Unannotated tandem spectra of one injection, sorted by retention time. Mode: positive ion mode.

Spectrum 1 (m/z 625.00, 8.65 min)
# ProductMz	RA
328.3004	696
337.1150	416
340.3010	399
343.1321	818
357.1671	569
359.2404	441
423.1992	469
425.2150	397
429.1883	996
511.2509	999

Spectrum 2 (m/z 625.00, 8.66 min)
# ProductMz	RA
282.2217	249
316.3003	236
328.3000	424
337.1152	275
343.1319	543
357.1674	392
359.2398	263
423.1993	314
429.1887	726
511.2516	999

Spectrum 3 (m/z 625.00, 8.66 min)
# ProductMz	RA
282.2219	177
328.3000	298
337.1150	189
340.3013	169
343.1319	370
357.1672	252
423.1994	210
429.1887	575
511.2518	999
512.2551	240

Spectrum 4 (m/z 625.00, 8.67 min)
# ProductMz	RA
282.2225	166
328.3002	249
337.1150	168
342.3163	142
343.1321	302
357.1678	154
423.1996	190
429.1888	450
511.2517	999
512.2552	238

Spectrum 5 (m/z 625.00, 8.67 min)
# ProductMz	RA
144.1388	127
282.2217	161
328.2998	212
337.1149	138
342.3152	126
343.1317	278
423.1991	174
429.1887	313
511.2512	999
512.2552	233

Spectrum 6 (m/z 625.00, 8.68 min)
# ProductMz	RA
144.1390	108
282.2217	161
328.3003	197
337.1150	142
342.3156	130
343.1313	250
423.1990	161
429.1888	223
511.2512	999
512.2552	238

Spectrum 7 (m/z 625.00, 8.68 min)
# ProductMz	RA
282.2215	157
328.3001	185
337.1146	140
340.2999	107
342.3155	114
343.1316	231
423.1989	155
429.1878	141
511.2511	999
512.2548	236

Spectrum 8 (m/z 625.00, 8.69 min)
# ProductMz	RA
282.2213	165
316.2999	101
328.2997	191
337.1143	128
340.2996	111
342.3148	117
343.1314	227
423.1988	132
511.2507	999
512.2542	251

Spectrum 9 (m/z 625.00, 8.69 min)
# ProductMz	RA
282.2213	141
316.3002	94
328.2997	181
337.1146	116
340.2998	103
342.3151	115
343.1314	191
423.1992	95
511.2512	999
512.2545	248

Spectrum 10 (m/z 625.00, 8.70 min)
# ProductMz	RA
282.2216	155
314.2841	89
316.3003	103
328.3000	191
337.1149	109
340.3007	109
342.3148	110
343.1312	165
511.2516	999
512.2549	233

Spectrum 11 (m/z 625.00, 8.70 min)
# ProductMz	RA
282.2213	191
299.2195	143
314.2849	104
316.2994	111
328.2994	206
340.3002	119
342.3150	118
343.1313	163
511.2510	999
512.2547	245

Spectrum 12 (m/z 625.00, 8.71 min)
# ProductMz	RA
282.2219	203
298.3468	137
299.2192	171
314.2849	110
328.2997	212
340.3011	113
342.3154	122
343.1324	127
511.2516	999
512.2554	241

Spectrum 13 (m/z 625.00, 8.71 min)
# ProductMz	RA
282.2218	201
298.3470	148
299.2202	192
314.2843	97
316.2997	110
328.2996	206
340.2998	104
342.3159	138
511.2512	999
512.2546	240

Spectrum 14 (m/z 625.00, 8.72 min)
# ProductMz	RA
282.2217	194
298.3468	112
299.2192	155
314.2838	92
316.3003	103
328.3004	187
340.2997	109
342.3152	157
511.2513	999
512.2546	247

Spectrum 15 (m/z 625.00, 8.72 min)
# ProductMz	RA
282.2218	178
299.2193	108
314.2837	104
316.2989	90
328.2999	188
330.3158	87
340.2997	107
342.3151	182
511.2512	999
512.2546	237

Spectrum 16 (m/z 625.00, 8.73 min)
# ProductMz	RA
282.2214	176
304.2998	106
314.2838	96
316.2995	93
328.3000	189
340.2993	108
342.3159	227
505.2766	93
511.2510	999
512.2546	242

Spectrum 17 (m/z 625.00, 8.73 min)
# ProductMz	RA
282.2220	183
304.2998	165
314.2842	110
328.3001	206
330.3154	108
340.2997	137
342.3153	269
505.2774	126
511.2512	999
512.2549	244

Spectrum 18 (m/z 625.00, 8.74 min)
# ProductMz	RA
282.2213	207
304.2999	247
314.2842	143
328.3000	253
340.3004	164
342.3157	344
505.2778	165
509.2361	140
511.2514	999
512.2551	241

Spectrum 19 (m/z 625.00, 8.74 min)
# ProductMz	RA
282.2217	256
304.3000	313
328.2997	318
330.3155	183
340.2999	210
342.3155	431
505.2777	211
509.2375	198
511.2513	999
512.2559	252

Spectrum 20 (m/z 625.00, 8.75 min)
# ProductMz	RA
282.2210	335
304.3004	353
328.2993	392
330.3151	231
340.2997	273
342.3153	477
505.2775	229
509.2360	255
511.2509	999
512.2551	245

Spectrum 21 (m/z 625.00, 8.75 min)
# ProductMz	RA
187.1117	388
282.2212	393
304.3003	285
316.2997	255
328.3003	468
330.3151	263
340.2997	325
342.3155	538
509.2358	258
511.2511	999

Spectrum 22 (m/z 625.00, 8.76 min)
# ProductMz	RA
187.1116	751
282.2218	368
314.2842	235
315.1955	293
328.2996	427
330.3151	237
340.2993	307
342.3158	432
511.2509	999
512.2549	232

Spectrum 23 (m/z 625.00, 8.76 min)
# ProductMz	RA
187.1117	999
282.2208	258
314.2841	166
315.1952	399
316.2991	176
328.2995	302
340.2994	217
342.3148	281
511.2507	877
512.2537	208

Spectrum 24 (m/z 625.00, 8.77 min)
# ProductMz	RA
187.1118	999
188.1150	139
282.2216	188
315.1958	430
328.2993	208
340.3003	191
342.3147	183
357.1671	125
511.2511	731
512.2551	173

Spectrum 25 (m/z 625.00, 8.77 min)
# ProductMz	RA
187.1119	999
188.1155	147
282.2213	153
315.1956	438
328.2996	186
340.3000	168
342.3154	165
357.1670	136
511.2509	652
512.2542	157

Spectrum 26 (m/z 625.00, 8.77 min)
# ProductMz	RA
187.1119	999
282.2213	166
315.1956	440
328.2999	205
340.2997	199
342.3149	193
343.1315	214
357.1674	158
511.2510	631
512.2534	147

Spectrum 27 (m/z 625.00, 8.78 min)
# ProductMz	RA
187.1119	999
282.2216	224
315.1956	429
328.2995	270
337.1145	211
340.2998	253
342.3155	267
343.1313	401
343.2448	239
511.2509	652

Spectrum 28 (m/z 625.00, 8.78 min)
# ProductMz	RA
187.1120	999
282.2214	397
315.1953	442
328.3002	483
337.1147	479
340.2997	400
342.3156	468
343.1318	776
343.2453	711
511.2510	762

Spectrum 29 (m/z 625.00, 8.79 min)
# ProductMz	RA
187.1117	482
282.2213	383
328.2994	389
337.1144	504
340.2999	332
342.3148	449
343.1314	810
343.2454	999
509.2360	344
511.2513	557

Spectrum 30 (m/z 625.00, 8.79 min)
# ProductMz	RA
262.2166	187
282.2213	289
328.2999	348
337.1142	402
340.2998	263
342.3152	357
343.1313	588
343.2450	999
509.2363	260
511.2506	400

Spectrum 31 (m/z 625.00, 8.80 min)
# ProductMz	RA
262.2176	192
282.2216	286
328.3000	303
337.1145	355
340.2997	245
342.3153	344
343.1310	529
343.2454	999
509.2352	222
511.2506	460

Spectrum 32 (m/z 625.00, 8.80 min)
# ProductMz	RA
282.2213	323
328.2997	338
330.3150	229
337.1147	376
340.2995	307
342.3147	429
343.1313	527
343.2450	999
511.2509	715
567.2925	251

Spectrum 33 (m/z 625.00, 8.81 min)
# ProductMz	RA
282.2216	341
304.2997	248
328.2997	341
337.1145	341
340.2998	376
342.3156	489
343.1310	524
343.2452	812
511.2516	999
567.2930	303

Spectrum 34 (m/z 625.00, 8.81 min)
# ProductMz	RA
282.2217	273
328.3004	256
340.3000	302
342.3158	400
343.1319	329
343.2456	426
509.2365	214
511.2515	999
512.2550	248
567.2927	241

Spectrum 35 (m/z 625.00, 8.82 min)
# ProductMz	RA
282.2221	195
328.3002	206
330.3158	152
340.2998	264
342.3153	294
343.1314	209
343.2455	197
509.2371	196
511.2511	999
512.2545	240

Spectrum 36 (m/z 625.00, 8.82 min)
# ProductMz	RA
282.2216	154
327.1570	213
328.3002	182
340.2996	232
342.3153	245
343.1311	140
357.1666	125
509.2353	150
511.2511	999
512.2542	248

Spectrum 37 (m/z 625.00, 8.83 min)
# ProductMz	RA
282.2216	127
284.2371	107
327.1572	259
328.2996	159
330.3151	123
340.2994	183
342.3147	206
509.2361	132
511.2509	999
512.2543	253

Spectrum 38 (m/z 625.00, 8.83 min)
# ProductMz	RA
282.2211	106
284.2370	94
327.1569	296
328.2998	161
330.3156	118
340.3003	165
342.3153	190
509.2353	98
511.2509	999
512.2549	255

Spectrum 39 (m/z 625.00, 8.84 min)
# ProductMz	RA
143.0856	96
262.2171	101
282.2210	100
327.1569	299
328.3000	174
330.3152	113
340.3002	152
342.3157	190
511.2513	999
512.2541	233

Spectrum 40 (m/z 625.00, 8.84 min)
# ProductMz	RA
262.2168	117
282.2222	122
327.1571	302
328.3005	195
330.3156	134
340.2997	160
342.3151	214
387.2716	199
511.2512	999
512.2545	238

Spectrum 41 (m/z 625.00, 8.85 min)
# ProductMz	RA
250.2171	126
262.2174	130
327.1570	289
328.3004	209
330.3163	145
340.2999	175
342.3158	252
387.2714	441
511.2518	999
512.2545	240

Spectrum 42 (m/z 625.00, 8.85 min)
# ProductMz	RA
250.2166	133
327.1573	243
328.3001	209
330.3155	152
340.3000	177
342.3153	259
387.2716	796
388.2751	162
511.2513	999
512.2549	232

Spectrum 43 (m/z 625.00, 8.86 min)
# ProductMz	RA
262.2162	115
327.1569	211
328.3004	185
330.3161	131
340.3001	149
342.3150	215
387.2715	999
388.2750	199
511.2512	951
512.2542	216

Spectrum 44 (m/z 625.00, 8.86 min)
# ProductMz	RA
282.2214	94
327.1573	217
328.3004	143
330.3153	108
340.2998	125
342.3155	190
387.2716	999
388.2755	209
511.2516	919
512.2550	227

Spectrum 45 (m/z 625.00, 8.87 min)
# ProductMz	RA
327.1569	297
328.2992	131
330.3158	109
340.3000	119
342.3152	192
387.2715	998
388.2755	196
437.2143	104
511.2510	999
512.2543	248

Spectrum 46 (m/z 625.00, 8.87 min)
# ProductMz	RA
327.1570	370
328.3001	116
330.3158	101
340.3001	111
342.3153	195
387.2715	825
388.2749	162
437.2148	139
511.2512	999
512.2554	256

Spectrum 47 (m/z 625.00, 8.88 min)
# ProductMz	RA
327.1569	478
328.3000	124
333.1464	129
340.3001	118
342.3152	204
387.2716	633
388.2752	129
437.2147	189
511.2509	999
512.2553	240

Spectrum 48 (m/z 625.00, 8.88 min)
# ProductMz	RA
327.1569	615
328.3000	145
333.1467	191
340.3002	129
342.3155	240
387.2717	464
437.2151	247
487.3251	121
511.2513	999
512.2547	236

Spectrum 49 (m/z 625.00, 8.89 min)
# ProductMz	RA
283.2632	235
327.1569	681
328.2999	154
333.1468	250
340.2995	149
342.3151	266
387.2715	320
437.2147	296
511.2516	999
512.2546	236

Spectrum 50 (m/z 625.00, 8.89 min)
# ProductMz	RA
283.2633	500
327.1564	770
328.2994	174
333.1461	267
340.2998	170
342.3157	323
387.2709	233
437.2142	330
511.2512	999
512.2544	232

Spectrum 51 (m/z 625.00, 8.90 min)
# ProductMz	RA
283.2633	717
327.1566	730
328.3000	172
333.1469	218
340.3000	178
342.3152	309
437.2144	310
487.3244	168
511.2513	999
512.2557	245

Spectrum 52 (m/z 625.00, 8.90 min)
# ProductMz	RA
283.2629	697
327.1567	594
328.3000	172
330.3158	166
340.2994	187
342.3150	294
431.2975	230
437.2144	245
511.2511	999
512.2547	241

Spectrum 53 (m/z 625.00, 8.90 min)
# ProductMz	RA
283.2636	536
306.2076	156
327.1573	417
328.3003	168
340.2999	199
342.3153	281
431.2976	456
437.2151	190
511.2517	999
512.2550	239

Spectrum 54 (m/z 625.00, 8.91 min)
# ProductMz	RA
283.2627	354
306.2061	207
327.1569	284
328.3003	161
340.2999	211
342.3157	307
431.2976	727
432.3018	157
511.2513	999
512.2551	249

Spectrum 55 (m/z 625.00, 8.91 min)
# ProductMz	RA
283.2630	186
306.2056	258
327.1570	156
328.2999	151
340.2997	209
342.3153	283
431.2975	999
432.3016	219
511.2510	919
512.2538	222

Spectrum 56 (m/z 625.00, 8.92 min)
# ProductMz	RA
306.2062	237
328.3000	128
330.3157	119
340.2995	177
342.3154	242
344.3304	113
431.2976	999
432.3014	214
511.2514	706
512.2543	171

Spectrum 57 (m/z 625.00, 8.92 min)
# ProductMz	RA
306.2054	219
328.2998	127
330.3156	116
340.2998	159
342.3155	220
344.3313	149
431.2977	999
432.3007	195
511.2508	611
512.2552	148

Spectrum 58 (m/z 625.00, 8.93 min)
# ProductMz	RA
306.2061	204
327.0781	138
330.3155	148
340.2992	168
342.3157	267
344.3308	197
431.2975	999
432.3015	214
511.2513	667
512.2548	155

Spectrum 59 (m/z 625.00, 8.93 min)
# ProductMz	RA
284.2378	216
306.2073	194
328.2999	211
330.3156	210
340.2993	216
342.3150	347
344.3306	256
431.2977	999
432.3007	209
511.2509	814

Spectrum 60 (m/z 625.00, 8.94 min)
# ProductMz	RA
262.2169	218
284.2378	372
328.3006	260
330.3156	273
340.2998	275
342.3158	456
344.3307	263
431.2979	840
511.2513	999
512.2556	238

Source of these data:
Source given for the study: cover crops
Sample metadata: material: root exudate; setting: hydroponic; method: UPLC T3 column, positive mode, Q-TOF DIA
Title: CoverCrop RootExudates LCMS/MS DIA
Accession: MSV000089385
